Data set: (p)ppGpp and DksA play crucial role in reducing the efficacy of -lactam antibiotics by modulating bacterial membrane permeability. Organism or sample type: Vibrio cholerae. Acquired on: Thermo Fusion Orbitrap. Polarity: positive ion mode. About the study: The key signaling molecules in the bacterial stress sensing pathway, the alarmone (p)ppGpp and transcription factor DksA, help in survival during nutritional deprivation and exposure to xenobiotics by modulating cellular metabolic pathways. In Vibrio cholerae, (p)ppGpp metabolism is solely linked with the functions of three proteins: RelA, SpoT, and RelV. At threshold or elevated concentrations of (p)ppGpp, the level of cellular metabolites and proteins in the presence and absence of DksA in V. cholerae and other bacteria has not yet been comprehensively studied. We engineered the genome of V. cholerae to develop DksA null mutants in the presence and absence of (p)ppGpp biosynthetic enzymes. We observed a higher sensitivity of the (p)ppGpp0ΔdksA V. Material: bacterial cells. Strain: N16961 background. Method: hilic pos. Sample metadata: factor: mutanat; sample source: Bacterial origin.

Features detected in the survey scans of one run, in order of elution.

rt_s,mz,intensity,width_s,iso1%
318,414.6180,1.4e4,39,-
318,152.1070,1.2e4,7,-
318,134.0812,1.1e4,9,-
318,437.6424,8.7e3,55,-
318,99.0805,6.7e3,161,-
318,600.4728,6.6e3,30,-
318,622.4391,6.5e3,20,-
318,495.6009,6.3e3,39,-
318,188.1281,5.9e3,14,-
318,200.1838,5.9e3,37,-
318,125.1074,5.8e3,78,-
318,859.5725,5.3e3,9,-
319,114.8939,4.4e4,64,-
319,346.1973,3.8e4,9,-
319,338.6880,3.7e4,57,-
319,162.0761,2.9e4,16,-
319,452.6076,1.4e4,32,-
319,222.7960,1.1e4,53,-
319,156.9840,1.1e4,53,-
319,526.5405,1.0e4,30,-
319,302.7456,9.2e3,34,-
319,374.6557,8.4e3,43,-
319,158.1176,8.1e3,16,-
319,172.8514,8.0e3,59,-
319,430.6171,7.4e3,20,-
319,345.7385,7.2e3,57,-
319,864.5279,6.6e3,7,-
319,511.5750,6.1e3,52,-
319,254.9305,5.9e3,9,-
321,262.7580,5.0e4,59,-
321,260.7609,5.0e4,57,-
321,318.7196,2.9e4,44,-
321,486.5532,2.7e4,35,-
321,468.5817,2.6e4,43,-
321,264.7554,2.5e4,55,-
321,544.5118,1.9e4,25,-
321,188.8252,1.8e4,55,-
321,392.6518,1.8e4,37,-
321,340.6854,1.6e4,39,-
321,688.1563,1.5e4,7,-
321,472.5765,1.5e4,43,-
321,378.6752,1.5e4,27,-
321,562.4831,1.3e4,25,-
321,361.7124,1.3e4,25,-
321,286.1761,1.2e4,21,-
321,398.6440,1.2e4,57,-
321,79.9898,1.1e4,135,-
321,602.4704,1.1e4,34,-
321,224.7931,1.1e4,21,-
321,304.7428,1.0e4,41,-
321,363.7097,1.0e4,44,-
321,189.8900,9.8e3,43,-
321,456.6024,8.4e3,43,-
321,324.7114,8.1e3,55,-
321,300.7231,7.9e3,12,-
321,448.5883,7.7e3,28,-
321,446.5911,7.6e3,50,-
321,530.5353,7.3e3,50,-
321,376.6780,7.0e3,34,-
321,564.4805,7.0e3,35,-
321,676.4028,7.0e3,35,-
321,819.7108,6.9e3,12,-
321,439.6397,6.2e3,25,-
321,632.4212,6.2e3,18,-
321,423.6657,6.2e3,28,-
321,580.4793,6.2e3,11,-
321,569.5335,6.1e3,20,-
321,374.2286,6.1e3,9,-
321,195.1229,5.7e3,32,-
321,845.5959,5.6e3,7,-
321,217.1071,5.5e3,11,-
323,320.7167,3.9e4,44,-
323,334.6935,3.8e4,57,-
323,394.6492,3.3e4,43,-
323,470.5792,2.9e4,39,-
323,484.5559,2.4e4,39,-
323,246.0973,2.3e4,7,-
323,284.0531,2.1e4,7,-
323,542.5145,1.8e4,28,-
323,116.8910,1.8e4,61,-
323,560.4858,1.7e4,23,-
323,618.4445,1.4e4,27,-
323,454.6050,1.4e4,39,-
323,546.5090,1.3e4,39,-
323,466.5844,1.2e4,50,-
323,452.3597,1.2e4,7,-
323,101.0598,1.1e4,211,-
323,189.1234,1.1e4,7,-
323,620.4417,1.1e4,52,-
323,482.5587,1.1e4,36,-
323,616.4472,9.9e3,30,-
323,692.3766,9.2e3,37,-
323,604.4680,8.7e3,37,-
323,372.6585,8.5e3,34,-
323,636.4157,7.6e3,41,-
323,247.1011,7.5e3,11,-
323,432.6142,7.4e3,28,-
323,296.7287,7.0e3,41,-
323,537.1659,6.8e3,71,-
323,522.5208,6.8e3,32,-
